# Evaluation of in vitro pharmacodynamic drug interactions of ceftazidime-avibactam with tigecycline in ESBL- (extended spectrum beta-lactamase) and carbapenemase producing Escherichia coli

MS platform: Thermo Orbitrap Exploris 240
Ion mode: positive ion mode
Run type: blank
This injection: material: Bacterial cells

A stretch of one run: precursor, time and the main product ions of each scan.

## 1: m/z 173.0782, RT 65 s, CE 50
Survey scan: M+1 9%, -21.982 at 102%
48.5234(83%);
51.3950(87%);
62.4039(93%);
65.8366(100%);
77.2553(99%);
126.7653(82%);
152.9547(85%)

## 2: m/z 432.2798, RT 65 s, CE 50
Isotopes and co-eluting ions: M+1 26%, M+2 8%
59.6666(29%);
81.0826(31%);
114.4497(29%);
125.2164(33%);
136.8240(32%);
197.3706(31%);
211.3446(30%);
216.3819(35%);
228.4277(100%);
279.4701(32%)

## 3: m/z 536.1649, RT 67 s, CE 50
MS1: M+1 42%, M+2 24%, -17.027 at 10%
73.0467(100%);
94.9495(85%);
122.9656(80%);
125.1013(81%);
466.8185(94%);
506.2227(92%)

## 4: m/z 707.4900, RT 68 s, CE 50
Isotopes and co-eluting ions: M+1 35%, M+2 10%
94.0039(25%);
138.5998(23%);
228.4001(74%);
228.4320(100%);
253.7041(23%)

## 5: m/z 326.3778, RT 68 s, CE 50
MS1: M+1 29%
115.1047(30%);
175.0430(28%);
186.2203(50%);
238.0758(30%);
326.3784(100%)

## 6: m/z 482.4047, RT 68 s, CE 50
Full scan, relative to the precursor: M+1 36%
51.7556(10%);
58.7078(11%);
69.4412(9%);
150.7919(12%);
228.4005(81%);
228.4330(100%);
345.5753(10%)

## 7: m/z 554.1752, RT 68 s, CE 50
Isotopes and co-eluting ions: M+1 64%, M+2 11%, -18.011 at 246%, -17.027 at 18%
73.3788(50%);
115.3004(56%);
117.8813(61%);
130.1886(55%);
148.9453(53%);
212.0419(79%);
228.4026(75%);
228.4269(100%);
232.5647(58%)

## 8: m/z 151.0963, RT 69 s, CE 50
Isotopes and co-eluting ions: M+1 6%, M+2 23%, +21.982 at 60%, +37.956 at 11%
47.4307(87%);
72.6122(100%);
93.2491(83%);
124.6119(91%)

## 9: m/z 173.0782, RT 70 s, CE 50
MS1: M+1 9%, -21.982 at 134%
47.4122(87%);
57.7948(76%);
105.5053(100%);
132.2023(81%)

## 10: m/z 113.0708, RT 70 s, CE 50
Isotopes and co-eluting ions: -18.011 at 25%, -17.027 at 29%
66.1710(100%);
102.7404(87%)

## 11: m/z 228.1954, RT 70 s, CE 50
53.3501(86%);
65.9836(80%);
81.7765(78%);
206.3839(100%)

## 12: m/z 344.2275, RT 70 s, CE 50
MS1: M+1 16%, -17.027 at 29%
95.5409(6%);
101.5123(6%);
133.0919(6%);
212.0812(6%);
228.4174(100%);
335.3160(7%)

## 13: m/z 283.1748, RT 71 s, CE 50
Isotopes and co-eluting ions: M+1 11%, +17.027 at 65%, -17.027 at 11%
63.6494(11%);
74.1669(10%);
102.5282(9%);
228.4059(100%);
228.4380(39%);
250.1616(10%);
267.7541(11%)

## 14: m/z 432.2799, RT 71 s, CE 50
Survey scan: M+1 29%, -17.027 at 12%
56.3699(50%);
64.0075(43%);
67.6183(46%);
153.7982(41%);
169.1924(45%);
228.4169(100%);
230.3576(48%);
231.8567(54%);
241.7224(51%)

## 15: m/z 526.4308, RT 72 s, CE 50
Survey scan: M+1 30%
81.0144(98%);
91.9647(93%);
160.0079(86%);
160.8204(93%);
307.0818(96%);
357.2323(100%)

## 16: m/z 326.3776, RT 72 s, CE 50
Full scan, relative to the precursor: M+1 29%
57.0699(11%);
67.5483(10%);
170.4650(11%);
217.6186(13%);
228.4170(100%);
326.3766(77%)

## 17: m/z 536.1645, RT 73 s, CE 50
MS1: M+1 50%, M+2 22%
73.0469(100%);
115.1566(66%);
354.1255(71%);
530.2711(73%)

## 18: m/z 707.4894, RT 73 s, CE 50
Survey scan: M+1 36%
115.9515(37%);
178.0533(38%);
299.1818(41%);
357.9907(42%);
422.7057(43%);
495.2640(100%)

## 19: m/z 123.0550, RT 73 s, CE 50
41.9550(41%);
61.9888(45%);
80.0496(61%);
123.0550(100%)

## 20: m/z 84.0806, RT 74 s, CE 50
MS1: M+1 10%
56.0493(31%);
84.0807(100%)

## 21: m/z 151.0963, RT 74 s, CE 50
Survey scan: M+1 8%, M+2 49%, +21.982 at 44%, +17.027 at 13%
47.5214(100%);
48.0132(87%);
67.3563(93%);
69.4245(91%);
93.9002(94%)

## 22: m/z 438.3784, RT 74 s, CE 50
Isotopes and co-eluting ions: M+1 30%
55.5798(6%);
60.6177(6%);
100.7837(7%);
139.4958(7%);
172.0404(7%);
228.4178(100%)

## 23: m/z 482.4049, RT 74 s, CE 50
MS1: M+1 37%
56.5537(47%);
99.9892(47%);
105.4396(44%);
228.4091(100%);
228.4320(46%)

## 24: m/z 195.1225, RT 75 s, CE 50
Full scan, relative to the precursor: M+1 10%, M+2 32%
45.0335(100%);
46.0170(49%);
61.5517(44%);
70.0652(69%);
83.2074(52%);
95.7878(41%);
103.1804(44%);
127.7055(44%)

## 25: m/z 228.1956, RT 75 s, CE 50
50.8188(87%);
52.2469(95%);
60.7245(82%);
112.5457(96%);
211.1445(100%)

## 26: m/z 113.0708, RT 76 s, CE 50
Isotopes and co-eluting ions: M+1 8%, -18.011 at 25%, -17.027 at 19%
43.1150(75%);
44.0496(100%);
65.0674(76%)

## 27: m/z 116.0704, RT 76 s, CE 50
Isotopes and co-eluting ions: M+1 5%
70.0650(100%);
116.0705(23%)

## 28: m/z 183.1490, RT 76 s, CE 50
53.9370(92%);
103.9381(100%);
104.1162(94%)

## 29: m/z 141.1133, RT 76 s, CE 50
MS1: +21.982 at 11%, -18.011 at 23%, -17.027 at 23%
41.5235(79%);
76.7134(100%);
77.1547(91%)

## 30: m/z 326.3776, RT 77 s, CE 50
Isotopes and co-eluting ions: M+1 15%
102.9052(30%);
115.0978(28%);
125.9724(24%);
224.7805(30%);
326.3786(100%)

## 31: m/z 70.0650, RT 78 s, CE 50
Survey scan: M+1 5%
56.5105(1%);
70.0650(100%)

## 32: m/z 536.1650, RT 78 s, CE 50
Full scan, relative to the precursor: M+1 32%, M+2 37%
99.0018(83%);
104.0375(98%);
169.8658(91%);
178.1245(82%);
206.1576(100%);
401.0792(95%);
419.9861(89%)

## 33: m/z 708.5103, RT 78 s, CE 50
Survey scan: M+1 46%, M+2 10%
230.9337(72%);
269.9002(72%);
336.8680(73%);
358.0581(85%);
495.2692(100%)

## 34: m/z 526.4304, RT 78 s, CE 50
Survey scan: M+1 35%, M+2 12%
89.0602(100%);
110.9949(75%);
239.7549(81%);
363.3332(66%)

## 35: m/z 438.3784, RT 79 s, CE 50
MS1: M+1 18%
85.2441(8%);
140.2077(9%);
201.4416(10%);
228.3969(36%);
228.4288(100%);
238.4635(8%);
249.9785(9%);
312.9853(10%)

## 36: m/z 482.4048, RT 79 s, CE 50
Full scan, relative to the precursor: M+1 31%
89.0598(43%);
118.3610(29%);
134.5428(27%);
138.3515(25%);
173.2220(30%);
187.6848(31%);
228.4141(100%);
264.4016(31%)

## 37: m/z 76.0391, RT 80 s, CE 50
64.9107(100%)

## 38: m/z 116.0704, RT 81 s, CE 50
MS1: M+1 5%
70.0650(100%);
116.0705(22%)

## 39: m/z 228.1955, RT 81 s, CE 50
81.8543(97%);
85.4096(100%);
114.8949(96%)

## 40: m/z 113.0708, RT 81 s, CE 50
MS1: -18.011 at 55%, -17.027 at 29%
41.1555(78%);
44.1771(80%);
45.4770(86%);
49.5932(100%);
57.5951(87%);
110.3940(80%)

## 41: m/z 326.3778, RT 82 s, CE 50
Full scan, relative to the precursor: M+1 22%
83.5915(17%);
90.8185(18%);
91.5433(21%);
110.8903(17%);
208.6235(17%);
228.4029(78%);
228.4348(55%);
315.5504(23%);
326.3776(100%)

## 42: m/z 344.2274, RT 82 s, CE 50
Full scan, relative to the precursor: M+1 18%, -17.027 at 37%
68.5363(15%);
92.5464(16%);
181.3721(16%);
228.4175(100%)

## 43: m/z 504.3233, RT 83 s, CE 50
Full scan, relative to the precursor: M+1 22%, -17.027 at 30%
56.8003(7%);
88.9729(7%);
154.6274(7%);
228.4112(100%);
375.5894(7%)

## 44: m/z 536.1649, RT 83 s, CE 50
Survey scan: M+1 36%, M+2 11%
73.0463(31%);
169.5837(27%);
185.3405(24%);
187.3941(23%);
207.2131(25%);
228.4031(100%);
228.4346(64%);
483.6756(26%)

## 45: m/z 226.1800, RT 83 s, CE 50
50.6187(61%);
61.3662(48%);
70.0650(56%);
72.4301(46%);
150.1886(48%);
209.1287(100%)

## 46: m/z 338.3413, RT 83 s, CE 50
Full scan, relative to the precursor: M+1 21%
55.9445(100%);
123.8298(93%);
157.1341(97%);
193.1038(95%)

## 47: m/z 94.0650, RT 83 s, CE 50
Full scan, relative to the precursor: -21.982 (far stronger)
40.4332(16%);
45.5560(14%);
59.0874(15%);
94.0649(100%)

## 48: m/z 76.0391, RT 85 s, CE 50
42.8534(100%)

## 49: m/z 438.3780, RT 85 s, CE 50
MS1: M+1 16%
56.0547(90%);
64.9684(79%);
69.9613(81%);
89.0592(100%);
195.9921(92%)

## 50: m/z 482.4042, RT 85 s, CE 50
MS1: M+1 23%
53.4285(16%);
72.4300(16%);
86.5552(18%);
96.7082(21%);
148.8477(16%);
180.4269(18%);
198.6605(19%);
228.4283(100%);
326.4579(17%);
436.2405(19%)

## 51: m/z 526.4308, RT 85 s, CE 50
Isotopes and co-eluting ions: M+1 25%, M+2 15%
79.6285(14%);
86.3344(14%);
88.4239(14%);
110.8497(15%);
147.8506(14%);
204.4840(14%);
228.4013(100%);
228.4335(99%);
231.0059(12%);
376.5185(14%)

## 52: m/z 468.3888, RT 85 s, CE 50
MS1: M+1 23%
61.4026(5%);
61.6548(5%);
106.7928(5%);
137.8734(4%);
139.4295(4%);
228.4118(100%);
228.4426(10%)

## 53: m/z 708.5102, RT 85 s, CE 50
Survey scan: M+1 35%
74.9573(100%);
135.1388(95%);
257.9776(80%);
396.9185(86%);
439.2105(91%);
495.2649(97%)

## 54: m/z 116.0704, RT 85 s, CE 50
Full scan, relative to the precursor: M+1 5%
70.0650(100%);
116.0705(22%)

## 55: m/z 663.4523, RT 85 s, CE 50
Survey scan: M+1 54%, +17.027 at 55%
251.0476(11%);
327.0776(78%);
383.1407(40%);
439.2018(54%);
490.3826(8%);
495.2658(100%);
551.3295(21%)

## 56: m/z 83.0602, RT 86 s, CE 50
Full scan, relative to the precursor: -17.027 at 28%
42.0338(41%);
45.9217(14%);
50.7492(15%);
56.8247(12%);
64.6681(14%);
69.1696(12%);
83.0603(100%)

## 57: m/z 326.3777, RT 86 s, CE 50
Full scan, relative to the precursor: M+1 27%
50.5877(14%);
76.4284(12%);
101.3810(12%);
114.0171(12%);
228.4257(100%);
255.3653(16%);
326.3790(44%)

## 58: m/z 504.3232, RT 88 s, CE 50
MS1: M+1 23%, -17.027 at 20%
61.9568(94%);
196.9244(88%);
325.1433(97%);
489.2408(98%);
493.4508(100%)

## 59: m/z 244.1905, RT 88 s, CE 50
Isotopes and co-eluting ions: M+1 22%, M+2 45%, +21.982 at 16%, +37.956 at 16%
52.9314(76%);
75.8802(94%);
136.0470(100%);
142.9946(84%)

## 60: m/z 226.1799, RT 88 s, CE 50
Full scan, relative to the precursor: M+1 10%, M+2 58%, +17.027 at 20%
58.5613(86%);
70.0651(95%);
70.9296(82%);
125.0714(100%)

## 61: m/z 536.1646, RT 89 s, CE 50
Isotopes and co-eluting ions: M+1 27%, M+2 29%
72.0033(90%);
93.9148(93%);
147.8166(100%);
275.6955(92%);
310.9128(88%)

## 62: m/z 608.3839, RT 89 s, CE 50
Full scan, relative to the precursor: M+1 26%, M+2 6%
80.8024(16%);
87.3187(15%);
89.0600(23%);
101.8108(19%);
183.7569(17%);
228.4022(100%);
228.4350(67%);
406.5363(17%);
423.4133(16%)

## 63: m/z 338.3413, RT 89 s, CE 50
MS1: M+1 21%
50.9490(90%);
69.0701(100%);
112.8414(88%);
150.0185(90%)

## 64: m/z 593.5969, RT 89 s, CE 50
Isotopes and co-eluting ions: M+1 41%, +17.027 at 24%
67.6172(22%);
71.7989(24%);
228.4018(100%);
228.4341(98%);
310.3115(92%);
394.4444(22%)

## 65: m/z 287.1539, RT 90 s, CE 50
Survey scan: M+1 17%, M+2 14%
89.0684(36%);
92.9485(37%);
162.1780(35%);
163.8710(32%);
180.0809(100%)

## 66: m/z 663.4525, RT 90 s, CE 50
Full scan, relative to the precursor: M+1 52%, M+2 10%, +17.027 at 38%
170.8664(7%);
251.0465(16%);
327.0772(80%);
382.3209(8%);
383.1406(37%);
439.2009(51%);
495.2653(100%);
551.3286(28%);
644.9597(7%)

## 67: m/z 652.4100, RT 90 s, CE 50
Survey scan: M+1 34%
119.1173(82%);
174.0331(96%);
213.1115(94%);
328.9059(100%);
490.9727(94%)

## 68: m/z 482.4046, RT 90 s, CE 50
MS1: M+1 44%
111.8850(84%);
238.7573(83%);
277.0301(90%);
305.3755(100%);
333.2606(85%)

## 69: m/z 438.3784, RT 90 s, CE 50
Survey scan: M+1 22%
64.5204(18%);
70.1301(15%);
87.7879(14%);
89.6929(13%);
94.7231(16%);
210.2308(17%);
228.3990(66%);
228.4314(100%)

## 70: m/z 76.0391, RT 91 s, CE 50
56.2766(81%);
76.0393(100%)

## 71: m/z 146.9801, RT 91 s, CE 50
64.9272(59%);
84.0805(100%);
104.1149(19%);
123.9645(74%)

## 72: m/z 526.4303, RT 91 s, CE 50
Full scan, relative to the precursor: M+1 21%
89.0597(100%);
96.9015(84%);
368.0760(94%);
465.4880(93%)

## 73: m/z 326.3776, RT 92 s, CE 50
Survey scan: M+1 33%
202.2720(20%);
228.3994(59%);
228.4307(100%);
235.3214(18%);
278.9053(25%);
326.3788(81%)

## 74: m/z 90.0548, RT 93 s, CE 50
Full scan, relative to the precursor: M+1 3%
44.0494(100%)

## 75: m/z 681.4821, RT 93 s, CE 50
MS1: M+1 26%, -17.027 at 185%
85.7119(11%);
130.9897(12%);
131.2551(12%);
228.3994(71%);
228.4323(100%);
344.2736(11%);
574.6028(11%)

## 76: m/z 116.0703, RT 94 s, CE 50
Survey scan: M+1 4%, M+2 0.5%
70.0650(100%);
116.0704(23%)

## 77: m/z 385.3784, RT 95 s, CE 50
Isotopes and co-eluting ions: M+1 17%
57.7095(21%);
119.7942(20%);
127.2292(20%);
210.0108(23%);
227.7199(22%);
324.3260(100%);
371.4923(27%)

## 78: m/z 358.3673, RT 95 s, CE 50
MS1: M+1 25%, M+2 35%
52.8409(21%);
162.3988(25%);
203.1447(23%);
228.3992(48%);
228.4307(100%);
358.3689(47%)

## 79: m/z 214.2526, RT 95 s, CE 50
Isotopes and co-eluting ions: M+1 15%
86.0471(94%);
185.7054(100%)

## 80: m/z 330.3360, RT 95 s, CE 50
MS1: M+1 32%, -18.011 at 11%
55.8473(12%);
56.6168(12%);
58.8403(11%);
62.7659(10%);
74.7348(13%);
99.6506(13%);
228.4067(100%);
228.4383(32%);
330.3357(25%)

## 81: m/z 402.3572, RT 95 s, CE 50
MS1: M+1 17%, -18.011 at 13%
52.1263(11%);
64.5375(12%);
72.2682(13%);
76.5206(12%);
80.5933(12%);
83.8543(11%);
228.4171(100%);
283.2635(24%)

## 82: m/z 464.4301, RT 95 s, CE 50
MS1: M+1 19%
102.1281(81%);
195.8441(100%);
201.0547(86%);
283.3467(80%)

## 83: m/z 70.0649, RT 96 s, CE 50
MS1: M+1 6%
58.0410(1%);
70.0650(100%)

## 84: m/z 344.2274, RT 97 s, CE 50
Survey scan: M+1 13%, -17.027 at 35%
51.2407(15%);
75.9366(18%);
228.4221(100%);
298.0600(16%);
308.5869(18%);
329.5324(17%)

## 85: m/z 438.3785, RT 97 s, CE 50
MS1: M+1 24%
68.0969(85%);
133.8365(100%);
232.7433(92%);
351.1172(99%)

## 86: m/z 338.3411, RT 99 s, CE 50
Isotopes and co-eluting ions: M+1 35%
56.8171(56%);
57.0700(47%);
88.0971(45%);
140.3426(51%);
228.4259(100%);
228.5892(44%);
286.3935(47%)

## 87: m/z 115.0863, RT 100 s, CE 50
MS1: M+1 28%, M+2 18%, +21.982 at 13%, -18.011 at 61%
48.5787(20%);
62.6002(20%);
65.0422(20%);
70.0648(100%);
71.6034(20%);
78.2886(20%);
80.2659(20%)

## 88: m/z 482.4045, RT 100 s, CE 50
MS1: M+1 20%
196.2431(93%);
206.0429(89%);
269.2091(90%);
307.3111(100%)

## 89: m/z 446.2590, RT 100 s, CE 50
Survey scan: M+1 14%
51.5764(14%);
61.7633(15%);
83.3995(15%);
121.2874(18%);
161.3920(17%);
211.2294(15%);
228.3992(48%);
228.4300(100%);
342.8477(16%);
433.4542(15%)

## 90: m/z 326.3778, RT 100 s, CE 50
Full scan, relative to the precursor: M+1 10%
53.8160(33%);
69.6996(34%);
228.4020(83%);
228.4313(92%);
326.3792(100%)

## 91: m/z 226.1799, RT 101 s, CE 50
71.3868(99%);
98.0300(100%);
191.8435(97%)

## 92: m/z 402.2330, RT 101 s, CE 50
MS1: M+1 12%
73.5298(40%);
95.1530(35%);
98.1637(35%);
109.2799(41%);
111.8147(44%);
116.7091(41%);
118.5640(45%);
120.0019(52%);
165.6413(39%);
228.4270(100%)

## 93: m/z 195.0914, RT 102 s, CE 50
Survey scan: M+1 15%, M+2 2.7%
46.5291(3%);
52.1891(3%);
60.6376(2%);
74.5648(2%);
82.6445(3%);
85.3764(2%);
96.2103(2%);
165.3942(3%);
170.9815(3%);
195.0916(100%)

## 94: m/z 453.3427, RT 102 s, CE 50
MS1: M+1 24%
114.0915(100%);
137.9164(37%);
179.0121(34%);
209.1645(42%)

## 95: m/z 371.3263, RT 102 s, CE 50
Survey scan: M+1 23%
63.9388(14%);
66.1066(15%);
77.8110(16%);
129.5869(14%);
162.6321(17%);
228.4178(100%);
242.4158(16%);
268.2635(52%)

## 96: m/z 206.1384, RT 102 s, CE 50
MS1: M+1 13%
63.2064(83%);
83.5670(100%);
154.3830(87%)

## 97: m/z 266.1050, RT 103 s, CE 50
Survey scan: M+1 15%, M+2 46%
167.7926(14%);
228.4011(90%);
228.4328(100%);
230.3000(13%);
242.2716(13%)

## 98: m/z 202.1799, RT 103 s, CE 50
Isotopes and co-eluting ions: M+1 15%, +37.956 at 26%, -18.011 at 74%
94.6739(100%);
127.6452(81%);
139.0886(77%);
150.1199(77%)

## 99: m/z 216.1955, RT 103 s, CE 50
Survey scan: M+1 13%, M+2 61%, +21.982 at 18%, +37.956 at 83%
51.9580(89%);
52.9965(100%);
115.0088(90%);
155.0437(97%);
165.1355(88%)

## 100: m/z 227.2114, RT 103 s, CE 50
51.9153(85%);
123.2984(92%);
135.1596(78%);
137.5599(78%);
153.1381(100%)
